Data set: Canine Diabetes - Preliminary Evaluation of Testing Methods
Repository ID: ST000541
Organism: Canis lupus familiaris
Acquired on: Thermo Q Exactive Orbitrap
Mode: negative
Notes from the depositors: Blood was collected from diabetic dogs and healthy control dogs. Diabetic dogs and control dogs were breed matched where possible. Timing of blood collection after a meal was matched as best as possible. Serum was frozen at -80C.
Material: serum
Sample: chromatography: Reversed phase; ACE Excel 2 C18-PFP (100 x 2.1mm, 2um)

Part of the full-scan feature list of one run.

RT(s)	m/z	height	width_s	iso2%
494	208.0746	7.6e5	2	31
494	160.8421	9.8e5	5	-
494	302.0556	9.0e5	3	-
494	162.8392	8.8e5	5	-
495	212.0022	2.2e7	4	4
495	231.0331	1.5e6	3	4
495	279.9895	1.0e6	3	4
496	158.0823	1.0e6	3	-
496	192.0666	1.1e7	2	1
496	260.0538	8.4e5	2	1
507	204.0699	3.7e6	2	4
510	165.0556	4.9e6	2	1
511	158.0095	7.8e6	2	1
511	232.0825	5.3e7	2	1
511	300.0700	2.5e6	2	2
511	160.8421	1.8e6	2	93
513	121.0296	7.2e5	2	-
513	151.0401	1.3e6	2	-
514	173.0819	5.2e6	2	1
514	212.9792	9.8e5	5	-
514	168.9894	9.8e5	5	-
515	193.0352	9.3e5	2	2
518	209.0455	8.1e5	2	1
520	187.0070	9.1e6	4	4
520	192.0665	9.2e5	2	-
520	174.9560	4.8e6	140	-
522	193.0352	1.1e6	2	2
524	165.0557	4.2e6	2	1
525	171.0663	1.3e6	3	1
526	201.0227	5.4e6	3	4
526	206.0821	3.6e6	2	1
527	186.1135	9.5e5	3	-
528	230.9967	1.4e6	4	4
532	231.0774	1.1e6	2	1
534	236.0928	7.0e5	2	2
544	176.0716	4.7e6	2	1
550	219.1138	7.7e5	2	1
552	245.0930	2.0e6	2	1
553	350.1509	1.1e6	2	3
553	240.0335	3.4e6	4	4
553	187.0975	1.0e7	2	1
553	209.0794	1.1e6	2	1
554	204.0665	7.6e6	2	1
554	272.0540	7.3e5	2	2
555	218.9790	1.0e6	4	9
557	145.0870	1.3e6	3	1
558	232.9947	1.6e6	4	8
559	206.9523	8.4e5	4	33
562	215.0019	8.5e5	4	5
563	199.0070	3.6e6	5	4
574	221.0277	2.1e6	4	4
584	144.0455	1.2e6	2	-
585	245.0487	1.2e6	4	4
591	201.1132	1.5e6	2	1
598	141.0495	5.7e6	3	1
598	91.0032	9.3e6	973	-
599	171.1027	7.3e5	3	-
599	137.0244	1.5e6	3	-
599	514.2839	1.8e7	3	8
600	160.8420	1.3e6	3	-
600	162.8391	1.2e6	3	-
600	119.0502	1.6e6	2	-
600	206.0457	7.6e7	2	1
600	280.1188	6.9e7	2	2
600	561.2450	9.3e6	2	7
600	583.2271	4.5e6	2	8
600	163.0401	1.7e6	2	-
600	316.0955	1.3e6	2	32
601	348.1063	3.8e6	3	3
617	196.0250	2.5e6	8	1
620	369.2279	4.8e6	2	3
620	186.0559	1.9e6	2	-
629	205.0617	1.0e6	2	2
633	242.1761	2.6e6	2	1
637	225.1495	9.1e5	2	1
638	106.0409	1.4e6	43	-
639	498.2894	1.4e6	4	8
641	335.1247	7.5e5	2	3
642	190.9284	7.4e5	84	-
646	369.2279	1.2e6	2	4
648	498.2894	2.4e6	4	8
653	230.1396	2.7e7	2	1
653	298.1269	3.6e6	2	2
653	483.2686	1.1e6	1	4
653	156.0666	4.4e7	2	1
656	267.1236	1.3e6	2	2
657	329.2331	5.4e6	2	3
657	556.3253	1.1e6	2	-
664	329.2332	5.3e6	2	3
673	169.0870	1.4e6	3	1
674	213.0153	8.2e5	7	-
680	275.0594	1.1e6	5	5
685	333.1150	7.5e5	3	-
685	529.2554	3.9e6	2	6
685	551.2372	1.8e6	2	7
685	190.0509	8.4e7	2	1
685	264.1239	5.4e7	2	2
685	332.1114	4.2e6	3	-
685	147.0451	2.0e6	2	-
685	322.0826	7.8e5	2	31
686	568.2663	1.9e6	2	8
687	303.1349	3.1e7	2	2
687	229.0617	2.4e7	2	1
687	607.2773	2.5e6	2	8
687	629.2592	8.0e5	2	8
687	371.1223	3.0e6	2	3
697	180.1029	8.1e5	2	-
699	329.2331	4.2e6	4	3
727	293.1758	5.1e6	2	2
730	309.1706	1.0e6	2	2
752	410.2214	9.3e5	2	32
752	420.2502	4.3e6	2	4
752	374.2439	7.9e5	2	4
754	512.2991	9.1e5	3	5
756	239.1288	9.8e5	2	2
760	398.9363	1.2e6	6	-
760	586.3148	1.3e6	2	7
760	311.1863	9.4e5	2	2
766	293.1758	9.2e6	2	2
766	315.2538	1.2e6	2	2
768	538.3147	4.5e6	3	6
769	279.1964	3.0e6	2	2
773	476.2781	1.3e6	2	-
775	500.2783	2.2e6	2	5
776	524.2780	1.5e6	2	7
777	106.0409	1.3e6	2	-
777	315.2538	4.8e6	2	3
778	564.3303	8.2e6	3	6
779	588.3303	6.5e6	3	7
780	612.3303	1.3e6	3	8
782	476.2779	7.6e6	3	5
782	500.2781	4.2e6	2	5
782	524.2779	1.9e6	3	4
783	134.8947	1.2e6	22	-
786	612.3303	2.9e6	3	8
787	588.3303	1.3e7	3	7
787	173.9260	1.1e6	17	-
787	564.3305	2.8e7	3	6
788	554.3020	8.0e5	4	35
788	632.3179	8.1e5	5	-
788	293.1758	7.1e5	3	2
788	106.0409	1.2e6	4	-
798	194.0821	2.5e6	2	1
800	614.3460	1.8e6	2	8
802	106.0409	1.2e6	6	-
802	540.3303	9.2e6	3	6
806	134.8946	1.4e6	23	-
806	452.2782	3.1e6	3	4
808	590.3460	2.8e6	3	7
812	277.1443	9.7e5	2	2
812	608.3178	1.1e6	6	-
813	530.3020	1.0e6	5	36
813	129.9363	8.4e5	8	-
813	540.3304	4.1e7	4	6
813	612.2607	1.4e6	6	-
815	566.3460	2.2e6	4	6
818	478.2937	2.4e6	3	-
822	297.2432	1.2e6	2	3
822	311.1685	7.4e5	28	-
824	634.3333	8.2e5	5	-
824	566.3458	1.8e7	4	6
825	638.2764	1.1e6	5	15
834	106.0409	1.6e6	6	-
835	319.2275	1.8e6	2	4
835	498.9301	7.9e5	8	6
838	221.1545	1.0e6	2	-
845	554.3460	1.4e6	4	6
852	233.1545	9.6e5	2	-
858	136.8914	9.0e5	47	-
859	239.0673	1.1e6	2	1
866	299.2589	1.1e6	2	3
867	568.3615	6.4e6	5	7
867	640.2921	7.0e5	5	-
868	480.3093	4.0e6	3	5
873	160.9353	7.7e5	50	-
873	216.8535	9.5e5	47	-
877	636.3493	7.4e5	10	-
878	558.3333	7.8e5	8	-
878	568.3617	3.1e7	6	6
879	640.2921	2.1e6	8	-
879	641.2945	8.3e5	8	-
880	106.0409	4.3e6	1	-
899	106.0409	3.7e6	3	-
912	83.0246	7.1e5	1	-
914	250.1446	2.5e6	2	2
928	106.0409	4.5e6	2	-
944	327.2326	4.3e6	3	4
949	135.8947	7.4e5	50	-
950	134.8946	6.4e6	55	-
951	216.8535	1.4e6	136	-
954	136.8916	2.2e6	51	-
958	303.2327	6.3e6	3	3
973	101.9335	1.3e6	105	-
973	135.9709	1.1e6	7	-
973	116.9285	5.5e7	142	-
973	144.9234	1.1e7	140	-
973	100.9333	1.0e7	137	-
973	117.9285	6.4e6	142	2
973	114.9342	2.8e6	142	-
973	279.2326	2.8e6	3	2
973	115.9208	1.8e6	195	-
973	145.9233	1.2e6	101	-
973	379.1578	2.3e6	3	7
973	160.9354	1.2e6	6	-
974	184.9158	8.8e5	136	-
976	106.0409	5.7e6	1	-
976	83.0246	7.0e5	2	-
986	106.0409	8.1e6	1	-
986	145.0518	7.2e5	1	-
997	878.5917	8.3e5	109	-
1001	854.5917	1.2e6	55	-
1006	118.9267	1.3e6	194	-
1011	132.8679	1.6e6	34	-
1014	134.8654	1.6e6	29	-
1015	146.9230	1.1e6	47	-
1015	192.9286	1.0e6	46	-
1017	112.9856	8.0e6	142	-
1018	830.5916	1.0e6	45	-
1021	124.0152	1.2e6	1	-
1021	123.0312	1.0e6	1	-
1021	131.0363	2.4e7	1	-
1021	83.0246	2.2e7	4	-
1021	106.0409	1.5e7	3	1
1021	92.0250	9.8e6	5	-
1021	122.0360	5.9e6	3	-
1021	110.0359	5.7e6	2	-
1021	107.0361	4.2e6	3	-
1021	133.0519	4.1e6	1	-
1021	145.0519	3.8e6	3	1
1021	130.0285	2.8e6	3	-
1021	147.0311	2.4e6	1	-
1021	119.0488	2.3e6	5	-
1021	170.0472	2.2e6	2	-
1021	158.0471	2.0e6	2	-
1021	172.0628	2.0e6	1	-
1021	99.0197	1.7e6	2	-
1021	149.0467	1.7e6	1	-
1021	120.0566	1.5e6	3	-
1021	120.0441	1.2e6	4	-
1021	119.0363	1.2e6	4	-
1021	135.0312	9.4e5	2	-
1021	159.0675	8.6e5	3	-
1021	174.0420	8.3e5	1	-
1021	146.0473	8.3e5	2	-
1021	147.0675	8.0e5	1	-
1021	121.0519	7.7e5	3	-
1021	82.0168	7.7e5	4	-
1021	134.0597	7.4e5	1	-
1021	124.0516	7.3e5	1	-
1021	197.0580	7.1e5	1	-
1021	133.0156	7.0e5	2	-
1021	161.0467	1.0e6	2	-
1021	184.0628	8.7e5	3	-
1022	117.0207	6.8e6	4	24
1022	156.0316	1.6e6	3	-
1022	107.0124	7.6e5	3	-
1022	141.0207	3.7e6	3	6
1022	120.0203	3.6e6	4	3
1022	143.0362	3.1e6	4	-
1022	108.0202	2.8e6	3	3
1022	155.0363	2.7e6	3	10
1022	157.0518	2.6e6	4	17
1022	134.0360	2.2e6	3	-
1022	93.0090	2.0e6	4	-
1022	121.0281	1.9e6	4	-
1022	132.0203	1.9e6	3	8
1022	118.0047	1.7e6	3	-
1022	140.0254	1.6e6	4	-
1022	107.0249	1.5e6	4	-
1022	142.0159	1.3e6	3	-
1022	128.0129	1.1e6	3	17
1022	132.0566	1.1e6	4	-
1022	182.0472	1.0e6	3	-
1022	144.0203	9.9e5	3	-
1022	169.0519	9.9e5	3	-
1022	159.0312	9.7e5	3	-
1022	146.0360	9.5e5	3	-
1022	102.0095	8.6e5	4	-
1022	154.0285	8.3e5	4	-
1022	167.0362	8.1e5	3	-
1022	132.0319	7.6e5	3	-
1022	168.0317	7.3e5	3	-
1022	116.0254	1.4e7	4	3
1022	90.0094	1.0e7	4	-
1022	118.0410	5.4e6	4	-
1022	130.0410	4.6e6	4	-
1022	144.0441	2.8e6	4	-
1022	104.0252	2.5e6	4	-
1022	129.0333	2.3e6	4	-
1022	142.0409	1.7e6	4	-
1022	95.0247	9.7e5	4	-
1022	144.0565	8.0e5	4	-
1022	142.0285	7.4e5	4	-
1023	89.0141	6.0e6	4	-
1023	103.0174	3.0e6	4	-
1023	105.0331	2.8e6	5	-
1023	114.0098	2.2e6	4	-
1023	91.0298	2.2e6	4	-
1023	117.0331	1.8e6	4	-
1023	128.0255	1.7e6	4	-
1023	115.0302	1.5e6	4	-
1023	80.0011	8.5e5	5	-
1023	113.0145	8.4e5	4	20
1023	124.0278	1.2e6	5	-
1023	127.0177	8.2e5	4	-
1024	79.0296	7.5e5	5	-
1024	88.0063	7.5e5	3	-
